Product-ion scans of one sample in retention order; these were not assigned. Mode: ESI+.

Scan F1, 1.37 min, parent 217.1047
90.9883   11
97.9924   8
99.9909   11
106.9983   8
107.9968   10
108.9978   8
116.0048   13
120.9899   7
134.9556   8
137.0021   31
137.1312   8
137.9980   10
138.9973   10
141.0049   7
146.0076   100
147.0039   10
148.0366   7
156.9746   11
173.9739   7
176.0137   10
176.9282   8
178.9392   8
178.9985   9
187.1143   10
198.9639   7
200.9953   16
206.0563   9
215.0840   8

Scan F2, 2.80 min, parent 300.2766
109.0997   7
135.0216   7
140.1423   10
162.9742   23
180.0143   7
191.0515   7
204.0905   8
208.1065   8
209.0174   8
215.1251   7
221.1166   8
223.0914   9
224.0702   14
237.0810   7
239.2492   7
240.9858   17
245.1385   7
247.0956   7
250.0065   10
252.0745   8
259.1714   8
259.2547   8
263.1198   12
264.2380   9
266.1493   14
275.1964   7
298.1342   12
300.2787   100

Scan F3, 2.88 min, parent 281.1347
68.9149   9
80.0943   11
94.0967   11
127.0555   10
133.0223   10
167.9131   11
178.0576   8
187.0274   8
187.0737   9
187.1091   9
188.8741   9
198.0838   9
200.1024   8
205.1308   100
206.0851   9
206.1325   17
219.1034   14
221.1166   8
225.0721   8
227.1091   8
234.0795   10
243.0837   8
243.1705   9
249.1107   8
264.1729   8
279.0554   10
279.1577   40
281.1323   20

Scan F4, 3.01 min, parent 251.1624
115.0050   8
127.0735   7
128.9690   9
130.0718   6
135.0425   7
137.0231   6
141.0737   6
148.0176   6
149.1332   7
151.0491   9
154.0496   8
156.1086   9
159.0354   6
161.0565   9
172.0559   9
175.0545   8
176.0800   8
177.0265   8
178.0524   10
181.0785   7
209.1354   7
209.1529   7
211.0938   8
221.0872   6
225.0991   8
231.0606   8
243.1273   9
251.1622   100

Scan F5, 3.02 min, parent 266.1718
97.9906   6
99.9502   7
129.0730   6
138.0370   7
149.0603   6
153.1963   6
165.0303   6
170.0392   7
173.0909   6
175.1180   6
177.1333   8
180.0385   7
183.0383   6
189.1368   6
191.1083   7
193.0368   7
212.1039   6
221.1641   7
222.0616   6
223.2016   6
225.0883   9
237.1459   6
242.0953   6
248.1149   6
249.1235   7
257.1353   7
264.0115   7
266.1719   100

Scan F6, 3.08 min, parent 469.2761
67.9193   11
129.0685   9
160.1215   9
170.1093   9
183.1245   8
187.1065   8
201.0860   8
204.1049   9
205.1238   9
213.1019   9
221.0428   10
265.1442   9
281.1346   12
331.1598   10
379.2479   9
391.1235   11
409.2219   9
411.1924   12
411.9473   9
412.2874   33
412.4603   9
413.2866   24
430.2988   18
439.2313   10
466.3218   13
467.2624   52
467.3023   29
469.2763   100

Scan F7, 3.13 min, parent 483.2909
120.8666   6
130.0445   8
154.0595   7
195.1003   7
225.0722   7
237.1337   10
241.0748   7
249.0450   9
252.1126   7
279.0888   7
279.1537   7
299.2027   7
309.1333   16
311.1378   7
315.0774   8
333.1578   8
335.1181   9
351.1419   10
353.1432   7
356.1745   7
369.1656   7
403.1548   8
408.1680   7
408.7108   7
437.1729   7
437.2528   9
481.2706   27
483.2922   100

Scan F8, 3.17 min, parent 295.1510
107.0520   7
114.1339   7
145.0454   7
149.0577   6
150.0602   6
160.0459   8
160.1348   16
162.9740   7
179.9957   9
186.9513   6
189.0054   6
189.0519   9
195.0628   7
203.0204   6
221.1462   9
226.9535   6
227.0195   6
230.0876   7
240.0778   8
248.1319   6
261.1097   6
265.1472   7
277.0183   7
279.2482   7
293.1365   12
293.1729   27
293.2436   12
295.1522   100

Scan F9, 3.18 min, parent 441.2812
133.1003   8
137.0988   9
147.0797   8
150.8901   7
165.0916   7
181.0811   7
182.0677   8
204.8986   10
211.1110   13
215.0785   9
229.1017   8
233.1520   8
237.1304   8
257.1096   9
284.1236   8
316.0351   9
319.1479   9
344.1969   10
356.2419   8
375.2776   8
388.2028   8
411.2527   9
424.1714   8
425.1349   8
438.2530   8
439.1908   11
439.2590   17
441.2802   100

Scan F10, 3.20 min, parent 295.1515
141.0619   7
158.0486   6
160.1327   18
183.0005   7
187.0547   7
189.0930   6
193.0776   6
195.0656   6
198.9642   6
199.0961   6
207.0374   6
207.1032   6
213.1163   7
215.0427   6
226.0852   6
229.0145   7
229.1245   6
236.1144   6
255.0178   6
256.1152   7
257.1032   8
261.1452   6
267.1208   7
272.9273   7
293.1369   17
293.1767   12
293.2352   9
295.1527   100

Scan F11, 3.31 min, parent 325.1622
107.0871   6
109.0294   7
124.0498   7
127.1050   7
128.0353   8
152.0804   9
166.0723   8
175.0361   7
180.0758   12
182.0557   11
182.0888   17
197.0438   7
206.0511   6
227.0917   9
229.0629   7
241.0687   8
244.9893   6
245.1170   10
247.1647   8
253.1064   6
255.1611   7
261.1068   10
279.1592   17
285.0638   6
295.2307   10
323.1417   13
323.1819   14
325.1619   100

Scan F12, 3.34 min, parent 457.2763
92.0392   6
145.0648   7
155.0690   6
185.1035   6
190.0575   7
195.1037   7
209.1472   6
223.0620   13
233.1583   7
235.1525   6
247.1605   6
269.1363   13
277.1810   6
279.1570   7
295.0769   6
297.2135   7
333.6884   6
367.2389   7
379.2547   7
411.2413   19
412.2419   7
414.2555   6
415.1722   8
421.2389   7
425.2546   8
455.2639   20
455.3041   6
457.2788   100

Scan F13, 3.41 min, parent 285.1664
105.0706   6
134.9788   6
162.1344   6
162.9764   8
169.9821   8
180.0919   7
182.9737   6
185.0465   6
186.9977   6
195.1296   7
197.0800   6
203.0876   11
207.1436   6
212.9944   6
218.0123   6
230.1089   7
239.1216   6
244.1055   8
244.1300   6
245.9275   6
248.0663   6
258.0773   8
264.0438   7
264.0858   6
268.1169   7
283.0951   6
283.1519   9
285.1663   100

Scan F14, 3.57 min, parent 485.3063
166.0470   6
167.0687   6
174.0268   5
179.0548   5
198.0729   5
209.1126   6
214.9153   5
221.0459   5
255.1198   5
273.0492   5
277.0948   5
289.1432   6
291.1561   5
295.0974   6
305.1412   8
328.2625   5
339.1808   6
353.1957   6
353.2256   5
385.2570   6
385.6945   6
409.2623   5
411.9676   5
460.6699   7
479.6776   5
483.2618   13
483.2899   8
485.3080   100

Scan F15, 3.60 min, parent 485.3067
100.0557   3
119.0862   4
122.0728   3
132.9903   3
154.0582   4
155.0688   2
189.0877   3
191.0654   2
209.1155   4
218.0947   3
240.0982   3
254.0721   3
263.0975   3
268.1659   3
295.1530   4
319.1379   3
351.1440   3
385.1242   3
407.1799   3
421.1980   3
442.2305   3
451.2665   4
459.4109   2
465.2119   3
473.0249   2
483.1788   3
483.2921   11
485.3082   100

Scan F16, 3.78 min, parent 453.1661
108.0155   7
121.1051   7
133.1049   9
135.0078   7
191.0726   7
199.0933   7
206.0308   7
221.1137   13
236.0991   8
249.1830   7
255.9878   8
267.0940   8
275.1571   7
290.1958   8
298.6830   7
308.2106   8
323.1846   7
352.1454   8
366.0913   7
387.2782   7
409.1708   7
415.8288   9
435.2411   8
437.2218   8
450.3042   7
451.2288   10
451.2650   30
453.1663   100

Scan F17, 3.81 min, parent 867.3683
437.1949   12
453.1670   100
453.2867   5
454.1718   35
455.1700   16
455.2931   5
456.1707   4

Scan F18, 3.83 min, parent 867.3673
207.7540   5
237.1369   4
381.0354   5
389.0703   4
437.0618   5
437.1938   13
438.1990   6
450.2960   4
451.2451   4
453.1671   100
454.1691   27
455.1696   18
455.2976   10
514.2290   4
656.5739   5

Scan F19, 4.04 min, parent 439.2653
133.0271   7
151.0076   7
188.0441   7
215.1693   8
236.1086   13
236.9041   7
251.1250   12
253.0204   8
267.1183   8
273.0690   7
292.1295   7
293.1711   8
295.1283   8
314.1143   8
335.1002   8
337.9874   8
343.1978   11
359.2191   11
367.7158   7
378.1978   7
394.2245   7
395.2008   8
401.1323   8
406.2051   7
436.2682   7
437.1979   29
437.2426   16
439.2670   100

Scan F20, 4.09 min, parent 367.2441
105.0706   10
148.0442   11
151.0789   9
152.9724   8
167.0661   9
174.9940   9
175.9507   10
182.0947   9
183.0061   10
195.1002   18
197.0797   50
198.0773   10
199.0933   8
209.1126   9
225.1081   10
232.9578   8
239.1253   10
242.0923   13
248.1635   8
257.1545   9
265.1796   9
292.1857   11
301.8206   12
303.1980   9
317.2285   10
365.1895   9
365.2271   50
367.2468   100

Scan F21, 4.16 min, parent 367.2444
47.0195   6
129.0570   6
143.0776   7
145.0981   6
153.0903   7
164.0450   7
167.0664   7
178.0568   6
197.0742   8
217.0379   7
218.0033   7
222.1207   7
247.1769   7
249.0699   7
267.1142   10
277.1541   7
281.1098   6
289.1899   6
290.8910   6
305.1779   11
322.6589   6
323.9432   7
338.1790   13
339.1729   7
364.7870   7
365.1840   15
365.2261   64
367.2447   100

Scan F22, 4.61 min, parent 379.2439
97.0768   5
121.0635   5
131.0880   5
143.0348   5
175.1439   5
184.9923   5
193.0810   4
197.1357   5
201.0972   5
209.0175   6
221.0811   5
231.8868   5
233.1273   4
249.0426   5
250.9481   5
251.1256   5
278.1886   4
283.1519   4
313.1746   8
321.2025   5
330.9098   5
333.2011   4
344.7028   4
351.1566   5
355.1799   5
377.0605   5
377.2263   4
379.2452   100

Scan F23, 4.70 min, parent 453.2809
98.9759   9
136.9871   9
139.0792   7
150.0213   9
163.0732   8
186.9460   10
198.0504   7
219.1006   10
223.0619   9
223.1309   8
224.9797   12
251.0996   8
251.1248   8
253.2069   11
267.1372   9
269.0854   10
282.1418   7
283.9159   8
312.1846   8
337.1536   9
367.2502   7
373.1417   8
389.2661   10
395.3152   7
445.8528   9
451.2678   8
451.3691   8
453.2831   100

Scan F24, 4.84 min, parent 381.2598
49.0437   7
95.9451   8
105.0726   6
131.0903   7
135.0772   6
152.0508   7
163.1112   8
170.0210   9
195.1796   7
197.0773   11
213.0545   8
215.1632   7
228.1001   6
233.8361   8
249.0763   7
251.0743   7
268.1234   7
283.1620   8
302.9172   6
303.2255   7
331.1778   7
332.9035   7
337.1662   15
343.1421   7
355.1739   14
379.2116   7
379.2438   64
381.2595   100

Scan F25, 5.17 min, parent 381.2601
94.0427   2
99.0788   2
111.0054   2
120.1436   2
140.1159   2
171.0941   2
179.0387   2
184.8165   2
185.0789   2
213.0533   3
219.1182   2
222.0763   2
235.1310   2
236.8947   2
239.1847   2
295.2236   2
299.0615   2
304.0541   2
309.2314   2
320.2049   2
337.1644   2
351.2425   2
360.3093   2
365.1749   2
379.2099   3
379.2430   11
379.6652   2
381.2610   100

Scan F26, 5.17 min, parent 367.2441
137.0569   5
159.1185   5
167.0634   5
169.1219   4
179.0653   5
179.1079   5
181.0838   5
193.1215   6
197.0741   12
202.8957   5
219.2125   4
220.1444   5
232.0778   4
237.0815   5
265.1376   5
267.1227   4
269.1375   4
271.7814   5
273.1838   5
275.1638   5
275.9895   4
288.9195   5
291.1423   5
327.1952   5
330.1574   5
340.1449   5
365.2078   5
367.2449   100

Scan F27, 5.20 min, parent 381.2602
119.0166   2
127.0376   2
133.1417   2
150.0627   2
161.0619   2
167.0994   2
171.0368   2
179.1040   2
207.0947   2
208.1525   2
222.1237   2
223.1391   2
227.1664   2
247.9158   2
251.1467   2
261.9109   2
267.1233   2
267.1598   2
295.1142   2
308.2141   2
314.1385   2
332.2213   2
337.1607   2
342.8657   2
365.1331   2
379.2452   12
379.3628   2
381.2608   100

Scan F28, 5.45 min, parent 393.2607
103.1380   1
143.0826   2
149.0241   1
182.0894   1
223.0145   2
243.1429   1
259.2422   2
264.9435   1
267.1536   2
271.1260   1
279.1222   1
283.1447   1
287.2110   1
291.1219   1
293.1660   3
293.9228   1
295.1521   2
307.1534   1
307.1988   1
309.2422   2
324.1550   2
324.8791   1
333.2015   1
351.1682   1
361.1523   1
365.8714   1
391.3103   2
393.2615   100

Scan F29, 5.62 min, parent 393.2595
110.0308   4
115.0754   4
135.1166   5
140.1466   4
157.0797   4
159.1010   4
195.0630   4
205.1210   5
207.0605   4
212.8958   4
223.0917   4
224.0913   4
231.0849   4
249.1424   8
252.1127   5
252.1380   4
275.1541   4
291.1578   5
292.1614   5
312.3394   4
317.1647   4
323.2672   4
324.1836   7
343.6512   5
345.2094   4
368.8382   4
391.2434   8
393.2608   100

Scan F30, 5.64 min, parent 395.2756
107.0933   2
136.0503   2
161.0596   2
169.0858   3
220.1062   2
238.0661   2
247.0052   2
247.1366   2
259.9635   2
267.1211   3
282.9982   2
289.0449   2
290.2470   2
291.1537   2
293.7660   2
297.1347   2
303.2812   2
312.0125   2
333.8520   2
357.1404   2
367.2466   2
371.2074   2
376.9102   2
377.3391   2
389.2860   2
393.2007   3
393.2609   31
395.2773   100

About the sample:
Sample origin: Cyanobacteria
MS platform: maXis
Study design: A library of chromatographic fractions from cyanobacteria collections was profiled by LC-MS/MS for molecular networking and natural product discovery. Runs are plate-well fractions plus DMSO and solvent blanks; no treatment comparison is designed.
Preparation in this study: Cyanobacterial extracts fractionated in 96-well plates, analyzed by LC-ESI-qToF MS/MS on a maXis instrument.
Method: LC-ESI-qToF MS/MS, maXis
Title: Cyanobacteria
Accession: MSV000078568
